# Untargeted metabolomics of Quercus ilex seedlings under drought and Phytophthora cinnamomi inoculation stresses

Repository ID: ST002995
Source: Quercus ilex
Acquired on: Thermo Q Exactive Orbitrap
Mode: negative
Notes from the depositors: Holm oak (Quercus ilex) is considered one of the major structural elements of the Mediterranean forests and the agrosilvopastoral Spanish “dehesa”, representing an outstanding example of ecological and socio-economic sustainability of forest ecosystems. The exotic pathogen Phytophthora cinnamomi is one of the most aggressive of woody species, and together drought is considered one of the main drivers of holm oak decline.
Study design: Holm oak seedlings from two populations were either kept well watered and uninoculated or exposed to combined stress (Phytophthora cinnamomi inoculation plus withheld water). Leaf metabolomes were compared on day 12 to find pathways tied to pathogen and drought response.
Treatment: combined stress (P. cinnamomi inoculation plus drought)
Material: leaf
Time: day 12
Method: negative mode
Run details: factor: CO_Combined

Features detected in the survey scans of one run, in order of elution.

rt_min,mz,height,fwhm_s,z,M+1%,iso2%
0.32,98.9737,7.7e5,5,-,-,-
0.33,89.0243,1.1e6,3,-,-,-
0.33,75.0087,7.5e5,1,-,-,-
0.34,145.9306,1.3e6,3,-,-,-
0.35,142.9749,2.4e6,3,-,-,-
0.35,89.0243,1.0e6,1,-,-,-
0.36,190.9283,2.2e6,22,-,-,-
0.36,231.9314,1.7e6,3,-,-,-
0.36,117.9286,1.5e6,2,-,-,-
0.36,237.8974,1.2e6,2,-,-,-
0.36,294.8708,6.8e5,22,-,-,-
0.37,212.9385,2.2e6,1,-,-,-
0.37,184.9435,1.9e6,1,-,-,-
0.38,262.9212,2.9e6,1,-,-,-
0.38,100.9335,1.7e6,2,-,-,-
0.38,232.9316,1.4e6,1,-,-,-
0.38,256.9550,1.3e6,2,-,-,-
0.38,164.9443,3.7e6,1,1,13,-
0.38,114.9895,2.7e6,23,-,-,-
0.38,148.9495,2.6e6,2,-,-,-
0.38,275.9057,1.9e6,2,-,-,-
0.38,192.9392,1.9e6,1,-,-,-
0.38,264.9632,1.4e6,2,1,11,-
0.38,226.9274,1.2e6,2,-,-,-
0.38,324.9299,1.1e6,1,1,32,-
0.38,150.9468,1.1e6,2,-,-,-
0.38,294.9022,9.0e5,2,1,25,-
0.38,120.9546,7.2e5,1,-,-,-
0.39,278.9245,6.6e6,1,1,25,27
0.39,262.9300,4.3e6,3,1,23,59
0.39,392.9050,2.3e6,2,-,-,-
0.39,322.9411,1.7e6,2,1,27,22
0.39,292.9580,1.7e6,2,1,16,-
0.39,393.9056,1.1e6,2,-,-,-
0.39,394.9019,9.5e5,2,1,36,-
0.39,506.8851,9.4e5,2,-,-,-
0.39,304.9078,8.4e5,2,-,-,-
0.39,389.8864,8.0e5,3,1,26,26
0.39,408.9336,7.9e5,1,-,-,-
0.39,289.9488,7.1e5,2,1,31,-
0.39,70.9987,6.6e5,1,-,-,-
0.39,360.9320,6.6e5,3,1,38,-
0.39,102.9886,1.8e6,2,-,-,-
0.39,332.9379,1.2e6,3,1,27,-
0.40,132.9811,2.4e6,2,-,-,-
0.40,588.9033,2.2e6,3,1,52,31
0.40,488.9022,1.1e6,2,1,43,37
0.40,360.9418,7.8e5,2,1,36,-
0.40,746.8565,7.3e5,2,1,50,36
0.40,378.9430,7.2e5,3,1,28,-
0.41,502.9174,8.1e6,2,1,41,21
0.41,501.9207,8.1e6,2,-,-,-
0.41,516.8966,7.7e6,2,1,41,45
0.41,114.9884,6.5e6,2,1,13,16
0.41,472.9245,6.5e6,2,-,-,-
0.41,474.9225,3.7e6,2,1,41,-
0.41,473.9256,3.4e6,3,-,-,-
0.41,586.9048,2.1e6,2,-,-,-
0.41,587.9058,1.9e6,2,-,-,-
0.41,358.9441,1.8e6,3,-,-,-
0.41,614.8995,1.6e6,2,-,-,-
0.41,418.8941,1.4e6,3,-,-,-
0.41,730.8796,1.4e6,2,2,47,-
0.41,602.8817,1.4e6,2,-,-,-
0.41,532.8742,1.3e6,2,1,36,34
0.41,615.9005,1.3e6,2,-,-,-
0.41,426.9185,1.1e6,2,-,-,-
0.41,729.8806,1.1e6,2,2,52,-
0.41,604.8803,9.7e5,2,1,40,-
0.41,304.9142,9.4e5,2,-,-,-
0.41,630.8768,9.3e5,2,-,-,-
0.41,603.8829,8.8e5,2,-,-,-
0.41,728.8801,8.5e5,2,-,-,-
0.41,417.8918,7.8e5,2,-,-,-
0.41,673.8915,7.7e5,2,2,54,-
0.41,558.9095,7.2e5,2,-,-,-
0.41,745.8574,6.6e5,2,-,-,-
0.41,276.9536,4.9e6,3,-,-,-
0.41,390.9328,2.7e6,3,1,19,-
0.41,131.9843,2.6e6,3,1,11,-
0.41,303.9116,2.5e6,3,-,-,-
0.41,616.8983,1.5e6,2,1,59,33
0.41,312.9030,1.1e6,2,-,-,-
0.41,146.9610,1.0e6,3,-,-,-
0.41,70.9988,9.0e5,2,-,-,-
0.41,520.8910,8.4e5,2,1,25,-
0.41,632.8752,7.7e5,2,1,38,-
0.41,359.9449,7.6e5,3,-,-,-
0.41,314.8997,7.3e5,2,1,23,55
0.41,334.9345,7.2e5,3,-,-,-
0.41,702.8842,6.5e5,2,1,69,42
0.42,150.9827,8.0e6,1,-,-,-
0.42,152.9784,7.8e6,1,-,-,-
0.42,408.9335,7.2e6,1,-,-,-
0.42,424.9076,7.2e6,1,-,-,-
0.42,356.9218,3.9e6,1,-,-,-
0.42,207.9310,3.7e6,1,-,-,-
0.42,454.9267,3.0e6,1,-,-,-
0.42,470.9029,2.8e6,1,-,-,-
0.42,132.9233,1.8e6,1,-,-,-
0.42,476.9204,1.5e6,3,1,35,-
0.42,100.9335,1.5e6,1,-,-,-
0.42,312.9513,1.4e6,3,-,-,-
0.42,606.8764,1.3e6,1,-,-,-
0.42,456.9240,1.3e6,1,-,-,-
0.42,115.9206,1.1e6,1,-,-,-
0.42,145.9306,9.0e5,1,-,-,-
0.42,232.9315,7.5e5,1,-,-,-
0.42,380.9387,7.0e5,3,-,-,-
0.43,228.9634,5.9e6,1,-,-,-
0.43,227.9662,5.0e6,1,1,18,-
0.43,446.9020,3.7e6,1,1,21,-
0.43,210.9921,2.3e6,1,-,-,-
0.43,576.8569,2.2e6,1,1,36,-
0.43,430.9279,1.9e6,1,-,-,-
0.43,514.8891,1.9e6,1,-,-,-
0.43,176.9621,7.8e5,2,-,-,-
0.43,346.9667,7.4e5,1,-,-,-
0.43,278.9794,7.0e5,1,-,-,-
0.43,498.9158,6.6e5,1,-,-,-
0.43,326.9009,3.7e6,1,-,-,-
0.43,462.8762,3.7e6,1,-,-,-
0.43,410.8627,2.5e6,1,-,-,-
0.43,530.8632,2.5e6,1,1,18,-
0.43,614.8247,1.7e6,1,-,-,-
0.43,328.8984,1.0e6,1,-,-,-
0.44,364.8692,8.4e6,1,-,-,-
0.44,316.9475,7.4e6,1,-,-,-
0.44,432.8568,6.9e6,1,-,-,-
0.44,500.8445,6.1e6,1,-,-,-
0.44,484.8704,5.8e6,1,-,-,-
0.44,400.9089,5.7e6,1,-,-,-
0.44,516.8179,4.1e6,1,-,-,-
0.44,296.8819,4.0e6,1,-,-,-
0.44,568.8315,3.9e6,1,-,-,-
0.44,552.8576,3.3e6,1,-,-,-
0.44,584.8053,3.3e6,1,-,-,-
0.44,468.8963,2.9e6,1,-,-,-
0.44,97.0117,2.8e6,2,-,-,-
0.44,448.8309,2.7e6,1,-,-,-
0.44,652.7930,2.3e6,1,-,-,-
0.44,212.9208,2.3e6,1,-,-,-
0.44,384.9351,2.1e6,1,-,-,-
0.44,232.9871,1.7e6,3,-,-,-
0.44,366.8671,1.6e6,1,-,-,-
0.44,434.8549,1.5e6,1,-,-,-
0.44,620.8450,1.4e6,1,-,-,-
0.44,380.8433,1.4e6,1,-,-,-
0.44,536.8836,1.2e6,1,-,-,-
0.44,164.9990,1.2e6,2,-,-,-
0.44,418.8809,1.1e6,1,-,-,-
0.44,334.9190,9.4e5,1,-,-,-
0.44,298.8799,8.8e5,1,-,-,-
0.44,300.9738,7.7e5,1,-,-,-
0.44,241.0917,6.4e6,1,-,-,-
0.44,257.0656,2.6e6,1,-,-,-
0.44,325.0528,1.8e6,1,-,-,-
0.44,222.0495,7.2e5,1,-,-,-
0.45,267.0208,8.3e6,1,-,-,-
0.45,172.0226,5.3e6,1,-,-,-
0.45,282.9948,4.0e6,1,-,-,-
0.45,154.0620,3.3e6,2,-,-,-
0.45,232.9440,1.2e6,1,-,-,-
0.45,270.9001,8.0e5,2,-,-,-
0.45,251.0048,8.2e6,2,-,-,-
0.45,266.9788,3.5e6,1,-,-,-
0.45,133.0503,2.0e6,2,-,-,-
0.45,172.9577,1.8e6,2,-,-,-
0.45,95.0250,1.3e6,1,-,-,-
0.45,218.9627,9.8e5,2,-,-,-
0.45,310.9018,6.9e5,2,-,-,-
0.46,78.9589,5.5e6,1,-,-,-
0.46,216.9186,5.1e6,2,-,-,-
0.46,250.9953,4.9e6,1,-,-,-
0.46,102.9567,2.8e6,1,-,-,-
0.46,119.0343,2.3e6,2,-,-,-
0.46,232.8923,2.0e6,1,-,-,-
0.46,266.9693,1.9e6,1,-,-,-
0.46,346.8781,1.8e6,1,-,-,-
0.46,305.0109,1.0e6,1,-,-,-
0.46,118.9306,9.5e5,1,-,-,-
0.46,232.9247,7.7e5,2,-,-,-
0.46,148.0614,7.4e5,1,-,-,-
0.47,216.9282,6.5e6,1,-,-,-
0.47,116.9284,5.7e6,3,-,-,-
0.47,176.9357,5.4e6,2,-,-,-
0.47,396.9912,3.3e6,2,-,-,-
0.47,220.0822,3.0e6,1,-,-,-
0.47,92.9279,2.8e6,1,-,-,-
0.47,156.9251,2.6e6,1,-,-,-
0.47,232.9019,2.6e6,1,-,-,-
0.47,325.1247,2.1e6,2,-,-,-
0.47,134.8945,2.0e6,2,-,-,-
0.47,132.9461,2.0e6,1,-,-,-
0.47,252.9238,2.0e6,2,-,-,-
0.47,174.9468,1.9e6,1,-,-,-
0.47,94.9250,1.8e6,1,-,-,-
0.47,341.1195,1.3e6,2,-,-,-
0.47,210.9623,1.3e6,2,-,-,-
0.47,231.0276,1.2e6,1,-,-,-
0.47,243.0386,1.2e6,1,-,-,-
0.47,88.0402,1.1e6,2,-,-,-
0.47,147.0290,1.0e6,1,-,-,-
0.47,390.8674,1.0e6,1,-,-,-
0.47,80.9747,9.8e5,1,-,-,-
0.47,117.9285,8.8e5,3,-,-,-
0.47,245.0337,7.4e6,2,-,-,-
0.47,87.0084,7.2e6,1,-,-,-
0.47,253.0563,5.4e6,2,-,-,-
0.47,391.0763,5.3e6,2,-,-,-
0.47,189.0516,4.2e6,2,-,-,-
0.47,103.0036,4.0e6,2,-,-,-
0.47,197.8076,3.8e6,1,-,-,-
0.47,261.0377,3.7e6,2,-,-,-
0.47,217.0185,3.4e6,2,-,-,-
0.47,266.0877,3.2e6,1,-,-,-
0.47,244.0225,2.7e6,2,-,-,-
0.47,195.8108,2.6e6,2,-,-,-
0.47,192.0512,2.6e6,2,-,-,-
0.47,217.0208,2.4e6,2,-,-,-
0.47,162.0407,2.2e6,2,-,-,-
0.47,222.0617,2.0e6,2,-,-,-
0.47,180.9214,1.9e6,2,-,-,-
0.47,378.0715,1.6e6,2,-,-,-
0.47,162.8389,1.5e6,1,-,-,-
0.47,167.9970,1.2e6,2,-,-,-
0.47,233.0431,1.1e6,2,-,-,-
0.47,329.0752,1.0e6,1,-,-,-
0.47,339.8971,7.9e5,2,-,-,-
0.48,285.0185,6.8e6,2,-,-,-
0.48,197.0220,5.2e6,2,-,-,-
0.48,337.0538,5.1e6,2,-,-,-
0.48,359.1191,4.9e6,2,-,-,-
0.48,351.1100,4.2e6,1,-,-,-
0.48,219.0451,4.1e6,2,-,-,-
0.48,243.0272,4.0e6,2,-,-,-
0.48,294.0829,4.0e6,2,-,-,-
0.48,102.0559,3.9e6,2,-,-,-
0.48,326.1086,3.7e6,2,-,-,-
0.48,243.0176,3.5e6,2,-,-,-
0.48,118.0508,3.5e6,2,-,-,-
0.48,381.0840,3.4e6,2,-,-,-
0.48,336.0980,3.1e6,1,-,-,-
0.48,258.9818,3.1e6,2,-,-,-
0.48,298.1139,2.9e6,2,-,-,-
0.48,369.0838,2.4e6,2,-,-,-
0.48,413.1103,2.4e6,1,-,-,-
0.48,547.1678,2.3e6,2,-,-,-
0.48,160.8419,2.3e6,1,-,-,-
0.48,203.0670,2.2e6,2,-,-,-
0.48,262.9860,1.8e6,2,-,-,-
0.48,233.0775,1.6e6,2,-,-,-
0.48,271.0222,1.4e6,1,-,-,-
0.48,80.9167,1.4e6,2,-,-,-
0.48,199.8046,1.2e6,2,-,-,-
0.48,300.0485,1.1e6,1,-,-,-
0.48,341.8939,9.0e5,2,-,-,-
0.48,331.0878,5.8e6,1,-,-,-
0.48,382.1033,5.1e6,2,-,-,-
0.48,226.0568,4.4e6,1,-,-,-
0.48,279.0479,3.3e6,2,-,-,-
0.48,338.0774,3.0e6,2,-,-,-
0.48,260.9799,2.9e6,2,-,-,-
0.48,457.1670,2.8e6,1,-,-,-
0.48,98.9642,2.7e6,2,-,-,-
0.48,187.0366,2.1e6,2,-,-,-
0.48,263.0880,1.8e6,2,-,-,-
0.48,427.1260,1.7e6,1,-,-,-
0.48,155.0019,1.3e6,1,-,-,-
0.48,291.0481,1.2e6,1,-,-,-
0.48,269.0876,1.2e6,3,-,-,-
0.48,396.1186,9.9e5,1,-,-,-
0.49,271.0491,7.6e6,1,-,-,-
0.49,307.0337,6.8e6,2,-,-,-
0.49,181.0716,6.4e6,5,-,-,-
0.49,218.0667,6.1e6,1,-,-,-
0.49,263.0170,4.9e6,2,-,-,-
0.49,176.0563,4.4e6,1,-,-,-
0.49,283.0490,3.8e6,2,-,-,-
0.49,325.1134,3.5e6,2,-,-,-
0.49,397.1150,3.4e6,1,-,-,-
0.49,396.0828,2.9e6,1,-,-,-
0.49,99.0086,2.7e6,5,-,-,-
0.49,97.9593,2.6e6,2,-,-,-
0.49,278.9810,2.5e6,2,-,-,-
0.49,95.0137,2.4e6,2,-,-,-
0.49,259.0128,2.2e6,1,-,-,-
0.49,375.1139,2.0e6,2,-,-,-
0.49,255.0719,1.9e6,2,-,-,-
0.49,73.0293,1.9e6,2,-,-,-
0.49,563.1819,1.6e6,1,-,-,-
0.49,294.0521,1.5e6,2,-,-,-
0.49,250.0929,1.3e6,1,-,-,-
0.49,115.0399,1.3e6,2,-,-,-
0.49,170.9967,1.2e6,1,-,-,-
0.49,218.5494,7.9e5,2,-,-,-
0.49,356.1192,7.1e5,1,-,-,-
0.49,85.0293,7.3e6,2,-,-,-
0.49,151.0610,7.0e6,2,-,-,-
0.49,138.9705,6.0e6,1,-,-,-
0.49,321.0129,5.8e6,1,-,-,-
0.49,94.9807,5.5e6,1,-,-,-
0.49,197.0663,4.3e6,2,-,-,-
0.49,125.0242,4.1e6,6,-,-,-
0.49,404.1034,3.3e6,1,-,-,-
0.49,281.0510,2.6e6,1,-,-,-
0.49,409.0775,2.5e6,2,-,-,-
0.49,189.0403,2.0e6,4,-,-,-
0.49,83.0137,1.6e6,3,-,-,-
0.49,395.0992,1.6e6,2,-,-,-
0.49,141.0191,1.5e6,2,-,-,-
0.49,79.9571,1.5e6,2,-,-,-
0.49,447.1349,1.2e6,2,-,-,-
0.49,517.1405,1.2e6,2,-,-,-
0.49,393.0819,1.0e6,3,-,-,-
0.49,455.1223,9.0e5,2,-,-,-
0.49,309.0469,8.2e5,2,-,-,-
0.50,364.0926,6.9e6,2,-,-,-
0.50,429.1244,6.7e6,1,-,-,-
0.50,287.0439,5.2e6,1,-,-,-
0.50,149.0089,3.4e6,2,-,-,-
0.50,399.1140,2.2e6,2,-,-,-
0.50,505.1776,1.8e6,2,-,-,-
0.50,297.0822,1.7e6,2,-,-,-
0.50,385.0982,1.6e6,2,-,-,-
0.50,409.0648,1.5e6,3,-,-,-
0.50,360.0234,7.7e5,3,-,-,-
0.50,517.1766,8.2e6,2,-,-,-
0.50,397.0980,7.8e6,1,1,18,-
0.50,503.1615,6.5e6,2,1,28,-
0.50,409.1151,5.6e6,2,-,-,-
0.50,369.1032,5.3e6,2,-,-,-
0.50,295.0667,3.9e6,3,-,-,-
0.50,82.9540,3.0e6,2,-,-,-
0.50,337.0769,2.4e6,1,-,-,-
0.50,193.0710,2.4e6,3,-,-,-
0.50,151.0068,1.9e6,1,-,-,-
0.50,235.0455,1.7e6,4,-,-,-
0.50,251.0406,1.7e6,3,-,-,-
0.50,209.0124,1.4e6,2,-,-,-
0.50,144.0300,1.3e6,3,-,-,-
0.50,415.1089,1.3e6,2,-,-,-
0.50,127.0399,1.0e6,2,-,-,-
0.50,203.0308,9.6e5,2,-,-,-
0.50,291.9823,8.8e5,3,-,-,-
0.50,191.4247,7.3e5,3,-,-,-
0.51,163.0246,7.6e6,2,-,-,-
0.51,165.0765,6.4e6,3,-,-,-
0.51,305.0681,6.3e6,2,-,-,-
0.51,192.3105,5.4e6,2,-,-,-
0.51,189.8124,5.3e6,2,-,-,-
0.51,189.0038,4.7e6,2,-,-,-
0.51,211.0820,3.9e6,3,-,-,-
0.51,405.0839,3.8e6,2,-,-,-
0.51,203.0197,3.5e6,3,-,-,-
0.51,246.0073,2.0e6,2,-,-,-
0.51,331.0667,2.0e6,2,-,-,-
0.51,303.0386,1.7e6,2,-,-,-
0.51,411.1132,1.7e6,2,-,-,-
0.51,232.0457,1.6e6,2,-,-,-
0.51,304.0716,1.5e6,2,-,-,-
0.51,336.0928,1.5e6,2,-,-,-
0.51,342.1118,1.4e6,2,-,-,-
0.51,133.7424,1.3e6,2,-,-,-
0.51,343.0664,1.3e6,3,-,-,-
0.51,354.1122,1.3e6,2,-,-,-
0.51,174.0404,1.2e6,2,-,-,-
0.51,190.0355,1.2e6,2,-,-,-
0.51,133.0036,1.1e6,2,-,-,-
0.51,473.1508,1.0e6,2,-,-,-
0.51,233.0301,9.7e5,2,-,-,-
0.51,643.1719,9.7e5,8,-,-,-
0.51,194.9962,8.9e5,2,-,-,-
0.51,523.1294,8.7e5,2,-,-,-
0.51,259.0567,8.1e5,2,-,-,-
0.51,185.0127,8.1e5,2,-,-,-
0.51,489.1820,7.8e5,2,-,-,-
0.51,479.0463,7.7e5,2,-,-,-
0.51,136.9910,6.7e5,3,-,-,-
0.51,355.0303,4.7e6,3,-,-,-
0.51,75.0086,4.2e6,6,-,-,-
0.51,513.1451,3.8e6,3,1,24,-
0.51,686.0637,3.3e6,3,2,72,-
0.51,202.0356,3.2e6,2,-,-,-
0.51,348.0978,2.9e6,2,-,-,-
0.51,783.0672,2.7e6,3,1,37,-
0.51,161.0089,2.7e6,3,-,-,-
0.51,475.1299,2.1e6,3,-,-,-
0.51,175.0245,2.0e6,3,-,-,-
0.51,546.1747,1.7e6,2,-,-,-
0.51,150.0486,1.6e6,5,-,-,-
0.51,154.9985,1.5e6,3,-,-,-
0.51,307.0665,1.3e6,2,-,-,-
0.51,247.0572,1.2e6,3,-,-,-
0.51,275.0579,1.2e6,2,-,-,-
0.51,109.0293,1.0e6,6,-,-,-
0.51,311.0978,8.6e5,3,-,-,-
0.51,190.6902,8.4e5,2,-,-,-
0.51,168.0662,8.2e5,3,-,-,-
0.51,404.0877,7.1e5,1,-,-,-
